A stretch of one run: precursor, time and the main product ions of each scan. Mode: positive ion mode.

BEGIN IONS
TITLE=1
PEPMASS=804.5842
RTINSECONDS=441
184.0726 57
361.2762 45
387.2899 30
389.3048 26
392.2918 40
580.5393 44
602.5856 31
663.5709 100
745.4759 49
746.6019 27
END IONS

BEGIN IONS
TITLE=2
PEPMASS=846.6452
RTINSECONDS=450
86.0980 1
184.0731 19
185.0768 1
661.6129 1
663.5603 1
786.5418 1
787.5497 4
788.6152 23
816.6178 1
846.6356 100
END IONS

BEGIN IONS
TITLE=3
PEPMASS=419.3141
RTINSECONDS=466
118.9218 5
149.0224 17
162.9464 14
180.9598 2
184.0730 4
262.2525 12
378.3773 2
410.3056 9
410.8080 5
419.3117 100
END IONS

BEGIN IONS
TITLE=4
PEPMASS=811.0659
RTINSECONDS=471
184.0728 100
626.5815 8
627.5860 45
628.5895 29
631.6220 7
750.5761 8
751.5786 72
752.5801 88
792.6732 8
793.6703 19
END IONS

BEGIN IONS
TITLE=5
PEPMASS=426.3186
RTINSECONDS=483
118.9203 4
162.9459 17
222.0222 6
240.0296 5
262.2519 6
264.2657 6
376.3951 4
417.3130 24
417.8145 7
426.3197 100
END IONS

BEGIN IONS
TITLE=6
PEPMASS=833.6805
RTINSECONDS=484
184.0730 100
649.5176 4
650.5186 15
650.5829 22
774.5086 16
774.5753 30
774.6346 12
804.1257 5
804.6232 6
830.9953 6
END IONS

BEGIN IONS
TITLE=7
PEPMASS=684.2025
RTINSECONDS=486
207.0304 3
221.0837 3
266.9993 2
281.0507 4
341.0158 17
355.0686 11
359.0287 4
400.9808 3
429.0868 31
684.1994 100
END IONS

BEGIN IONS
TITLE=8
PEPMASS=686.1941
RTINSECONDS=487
221.0808 4
341.0178 7
342.0193 5
343.0151 8
355.0697 4
357.0664 3
429.0859 9
430.0856 11
431.0845 19
686.1973 100
END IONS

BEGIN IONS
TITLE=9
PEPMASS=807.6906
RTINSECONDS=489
184.0731 3
594.6172 1
624.5045 1
624.5663 2
624.6259 7
748.4918 1
748.5663 3
748.6202 22
807.6919 100
END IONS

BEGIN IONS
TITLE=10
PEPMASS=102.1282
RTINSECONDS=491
57.0711 1
58.0676 11
60.0466 29
60.0837 37
61.0667 1
72.0818 2
74.0979 7
102.1293 100
END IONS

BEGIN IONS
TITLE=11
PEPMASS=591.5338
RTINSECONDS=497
224.2353 5
236.2363 29
237.2397 20
238.2534 3
250.2527 9
251.2549 7
254.2462 5
255.2481 3
573.5775 10
591.5326 100
END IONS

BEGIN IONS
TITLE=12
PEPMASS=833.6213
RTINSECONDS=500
184.0726 53
386.2761 13
632.6346 14
650.5187 39
650.5853 59
774.5144 49
774.5766 100
774.6355 18
804.1284 15
804.6243 13
END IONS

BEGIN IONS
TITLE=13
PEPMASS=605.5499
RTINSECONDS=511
224.2365 7
236.2365 85
237.2400 59
254.2477 14
255.2491 7
264.2676 36
265.2719 32
575.5915 9
587.5970 32
605.5486 100
END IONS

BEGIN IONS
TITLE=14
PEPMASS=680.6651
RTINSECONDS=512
263.2367 9
381.3005 10
383.3156 73
407.3153 100
495.2663 18
551.3316 13
575.5025 85
607.3909 21
663.4519 78
680.6592 57
END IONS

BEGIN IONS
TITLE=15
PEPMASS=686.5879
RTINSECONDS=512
149.0217 1
279.1602 2
383.3152 1
391.2812 3
429.0814 1
598.4783 3
604.5443 1
608.5606 1
668.6416 1
686.5826 100
END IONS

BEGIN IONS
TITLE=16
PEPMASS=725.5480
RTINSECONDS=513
311.2978 1
312.2971 2
339.3246 1
357.2036 6
371.3574 1
542.4901 12
609.3982 1
666.4820 17
707.6639 3
725.5496 100
END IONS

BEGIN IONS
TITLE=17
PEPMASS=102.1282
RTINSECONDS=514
53.0067 1
57.0715 2
58.0671 17
60.0470 54
60.0835 36
72.0810 3
74.0978 8
102.1292 100
END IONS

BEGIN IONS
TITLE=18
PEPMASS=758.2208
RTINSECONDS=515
184.0731 40
221.0834 4
281.0508 18
299.0619 4
341.0185 8
355.0701 7
415.0350 7
429.0879 11
503.1064 15
758.2197 100
END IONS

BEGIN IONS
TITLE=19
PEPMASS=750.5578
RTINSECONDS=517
88.1125 10
184.0711 1
310.3098 5
390.2693 1
626.5737 1
645.6319 1
651.6392 1
707.4928 1
733.7012 1
750.5564 100
END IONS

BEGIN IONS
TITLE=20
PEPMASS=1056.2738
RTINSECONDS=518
341.0172 3
355.0693 15
371.1002 18
429.0871 10
445.1205 13
519.1397 3
717.6096 3
841.6111 5
900.6788 3
1056.2744 100
END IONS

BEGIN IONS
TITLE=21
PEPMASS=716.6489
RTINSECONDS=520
282.2813 1
337.2720 1
575.4991 1
658.6085 11
684.6280 2
716.6515 100
END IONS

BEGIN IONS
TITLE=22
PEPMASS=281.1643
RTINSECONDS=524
100.9708 3
121.0293 8
122.0315 4
149.0231 67
150.0256 73
151.0280 100
160.9969 3
206.0885 6
207.0902 16
281.1605 10
END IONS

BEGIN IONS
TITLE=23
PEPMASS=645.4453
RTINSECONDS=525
250.2528 2
262.2515 5
263.2545 4
264.2655 2
265.2722 1
439.2764 2
589.3811 1
627.6284 4
643.5186 1
645.4418 100
END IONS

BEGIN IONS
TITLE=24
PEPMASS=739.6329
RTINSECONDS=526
59.0622 8
60.0656 1
334.2090 1
335.2192 7
371.1886 1
556.5010 2
680.4789 1
680.5034 3
703.5623 16
739.6282 100
END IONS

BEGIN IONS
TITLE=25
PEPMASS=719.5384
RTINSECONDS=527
184.0745 2
185.0742 1
495.4386 1
496.4506 1
618.6175 1
620.6334 1
659.4877 1
659.5837 1
687.6624 2
719.5327 100
END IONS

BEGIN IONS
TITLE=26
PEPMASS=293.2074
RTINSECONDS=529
101.0621 2
135.0813 4
145.0972 1
149.0206 9
219.0989 5
237.1116 6
265.2321 8
293.2097 100
END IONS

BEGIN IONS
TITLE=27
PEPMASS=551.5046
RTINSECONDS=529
69.0701 2
83.0878 1
95.0836 2
109.1000 1
171.0984 1
299.3490 2
551.5024 100
END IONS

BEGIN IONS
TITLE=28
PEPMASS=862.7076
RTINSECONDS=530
387.2875 2
575.4836 1
721.6459 3
745.4737 3
780.5500 4
803.5893 2
804.5532 3
827.7076 2
859.9195 1
862.7102 100
END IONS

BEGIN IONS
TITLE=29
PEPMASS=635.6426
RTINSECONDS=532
264.2685 8
265.2725 12
266.2747 10
267.2801 3
268.2998 3
269.3023 2
283.2816 1
284.2866 2
617.6379 9
635.6440 100
END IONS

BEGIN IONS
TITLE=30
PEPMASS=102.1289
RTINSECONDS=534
57.0724 2
58.0669 19
59.8984 1
60.0468 49
60.0834 38
72.0820 3
74.0980 10
102.1285 100
END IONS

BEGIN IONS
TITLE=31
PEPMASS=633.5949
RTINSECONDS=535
252.2682 12
253.2714 8
264.2684 100
265.2719 76
282.2791 18
283.2826 16
368.3889 3
369.3925 4
603.6263 9
615.6262 35
END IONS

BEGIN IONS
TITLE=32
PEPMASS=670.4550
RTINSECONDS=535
264.2683 100
265.2711 95
282.2808 15
369.3350 32
397.3328 60
411.3471 35
453.3921 19
537.4861 26
565.5147 20
635.5912 32
END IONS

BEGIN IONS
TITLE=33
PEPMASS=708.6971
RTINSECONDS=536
59.0630 20
409.3318 18
411.3469 40
435.3471 44
437.3638 6
463.3784 7
575.5020 40
603.5306 9
632.6380 7
708.6948 100
END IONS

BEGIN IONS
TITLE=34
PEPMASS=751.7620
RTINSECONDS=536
88.1134 12
102.1277 51
264.2658 7
432.3592 7
568.5079 12
632.6286 16
652.6464 11
710.3775 23
711.3750 40
751.7651 100
END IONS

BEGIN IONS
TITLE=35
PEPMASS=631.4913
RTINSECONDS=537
171.1038 1
262.2528 1
264.2667 2
265.2666 1
275.1947 1
293.2097 14
571.3116 1
613.6002 3
614.6147 1
631.4916 100
END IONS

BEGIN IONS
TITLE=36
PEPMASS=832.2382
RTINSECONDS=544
184.0733 28
185.0767 6
281.0508 7
355.0706 24
429.0861 4
503.1099 6
649.5172 25
772.6067 7
773.5087 30
832.2416 100
END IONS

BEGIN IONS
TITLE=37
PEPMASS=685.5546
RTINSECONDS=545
411.3462 16
412.3491 20
439.3780 30
440.3813 65
467.4093 43
468.4125 100
495.4396 10
496.4435 25
524.4756 8
685.5486 15
END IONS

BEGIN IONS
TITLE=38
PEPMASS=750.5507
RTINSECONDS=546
88.1123 7
361.2756 1
432.3557 2
450.3593 1
709.3744 10
733.5837 4
750.5560 100
END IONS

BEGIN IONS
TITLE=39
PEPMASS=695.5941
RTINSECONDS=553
281.2832 1
300.3005 1
309.2389 2
327.2511 3
359.3461 1
360.3513 16
369.3569 2
580.5347 3
640.6284 24
695.5887 100
END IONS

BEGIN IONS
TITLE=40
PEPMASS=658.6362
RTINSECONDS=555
360.3520 18
640.6287 100
END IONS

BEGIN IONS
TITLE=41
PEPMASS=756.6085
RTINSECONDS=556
184.0730 2
337.2420 16
355.2516 7
397.2916 2
416.3084 1
636.5365 2
696.5858 36
714.5892 1
741.5978 1
756.6072 100
END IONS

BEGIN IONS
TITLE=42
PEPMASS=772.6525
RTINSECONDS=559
184.0727 93
473.3654 7
499.3766 29
501.3947 26
549.4880 100
600.5052 14
641.6286 6
687.5684 16
712.5601 10
754.6356 6
END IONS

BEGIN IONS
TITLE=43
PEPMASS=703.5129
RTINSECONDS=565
184.0733 100
263.2377 7
403.2477 7
405.2682 6
413.2693 4
421.2597 12
423.2717 10
685.4993 5
685.5665 5
685.6900 11
END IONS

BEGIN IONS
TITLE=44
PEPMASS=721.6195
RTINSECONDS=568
59.0627 4
397.2771 3
439.3788 10
467.4082 8
493.4273 3
495.4435 5
521.4623 6
551.5059 3
580.5341 8
721.6240 100
END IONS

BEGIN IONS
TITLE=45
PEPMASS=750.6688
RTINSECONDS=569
88.1128 10
451.3807 5
477.3962 10
479.4102 5
493.4257 5
505.4256 4
521.4587 7
549.4877 26
563.5013 4
750.6628 100
END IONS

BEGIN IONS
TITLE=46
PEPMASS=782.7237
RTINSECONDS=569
88.1129 6
184.0730 100
264.2693 3
551.5030 6
577.5159 7
599.4988 16
723.4917 27
782.7341 27
END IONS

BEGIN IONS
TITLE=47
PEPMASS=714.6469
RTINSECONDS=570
439.3738 5
440.3802 14
441.3833 14
468.4127 5
469.4198 4
496.4435 6
497.4427 6
552.5055 5
553.5110 8
714.6575 100
END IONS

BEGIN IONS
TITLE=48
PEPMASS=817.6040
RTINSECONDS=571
184.0730 21
185.0763 5
520.4404 4
522.4538 5
523.4638 4
544.4387 3
575.5034 3
601.5119 3
800.6729 4
817.6118 100
END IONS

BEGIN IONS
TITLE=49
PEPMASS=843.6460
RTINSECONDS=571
184.0738 5
545.4553 3
546.4562 5
547.4662 3
548.4655 4
600.5048 3
602.5153 3
819.6479 5
826.6966 4
843.6495 100
END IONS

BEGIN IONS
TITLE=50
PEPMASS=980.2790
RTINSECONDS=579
221.0840 3
281.0495 8
341.0160 3
355.0682 9
415.0319 2
429.0889 12
503.1046 11
822.6626 3
922.6979 3
980.2777 100
END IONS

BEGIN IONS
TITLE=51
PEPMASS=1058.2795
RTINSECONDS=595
355.0728 6
356.0685 4
357.0648 7
429.0852 6
505.0992 4
579.1284 5
900.7247 6
973.7247 5
1041.2614 5
1058.2932 100
END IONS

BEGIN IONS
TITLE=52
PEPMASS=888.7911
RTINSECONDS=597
575.5025 5
577.5190 100
589.4822 2
615.4987 4
871.7378 16
END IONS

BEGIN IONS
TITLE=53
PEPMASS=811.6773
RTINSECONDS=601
184.0725 13
185.0757 1
507.4420 1
523.4633 1
529.4272 1
547.4780 1
583.4689 1
752.5400 1
808.9982 1
811.6768 100
END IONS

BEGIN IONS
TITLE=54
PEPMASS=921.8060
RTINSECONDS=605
311.2363 7
575.5028 65
576.5060 100
599.5016 7
600.5056 13
623.5026 12
624.5057 26
647.5023 13
648.5062 32
904.7461 31
END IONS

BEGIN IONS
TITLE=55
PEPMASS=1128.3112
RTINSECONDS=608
281.0487 4
339.2897 4
355.0686 9
429.0883 12
503.1059 3
601.5185 14
625.5185 9
647.5052 5
649.5155 4
1128.3174 100
END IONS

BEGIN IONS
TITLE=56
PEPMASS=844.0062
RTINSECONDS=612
184.0741 100
523.4702 33
547.4738 77
549.4795 30
563.5005 45
571.4716 33
573.4896 32
577.5202 41
599.5027 61
840.7068 93
END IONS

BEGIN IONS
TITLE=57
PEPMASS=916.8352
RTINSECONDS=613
88.1131 7
262.2539 3
264.2684 5
603.5343 4
605.5491 20
612.6087 9
898.8589 2
899.7686 3
905.7450 7
916.8445 100
END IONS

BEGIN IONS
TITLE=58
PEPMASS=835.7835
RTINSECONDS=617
536.4741 47
537.4875 44
538.4896 71
561.4871 46
562.4897 100
564.5061 33
575.5011 32
576.5049 70
577.5175 34
578.5204 70
END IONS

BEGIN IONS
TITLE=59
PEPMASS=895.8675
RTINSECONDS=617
88.1132 7
264.2674 8
550.4933 7
551.5026 10
577.5134 13
614.6135 8
623.4932 8
853.7283 7
892.7433 100
892.8404 10
END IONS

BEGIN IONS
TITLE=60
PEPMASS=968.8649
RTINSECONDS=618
88.0769 1
88.1126 20
100.1118 1
577.5190 2
599.4929 1
895.7595 1
908.7086 1
950.8992 1
951.7929 1
968.8600 100
END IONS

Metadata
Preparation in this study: Serum lipid extraction.
Run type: pooled QC
Method: LC-QTOF positive mode
Study: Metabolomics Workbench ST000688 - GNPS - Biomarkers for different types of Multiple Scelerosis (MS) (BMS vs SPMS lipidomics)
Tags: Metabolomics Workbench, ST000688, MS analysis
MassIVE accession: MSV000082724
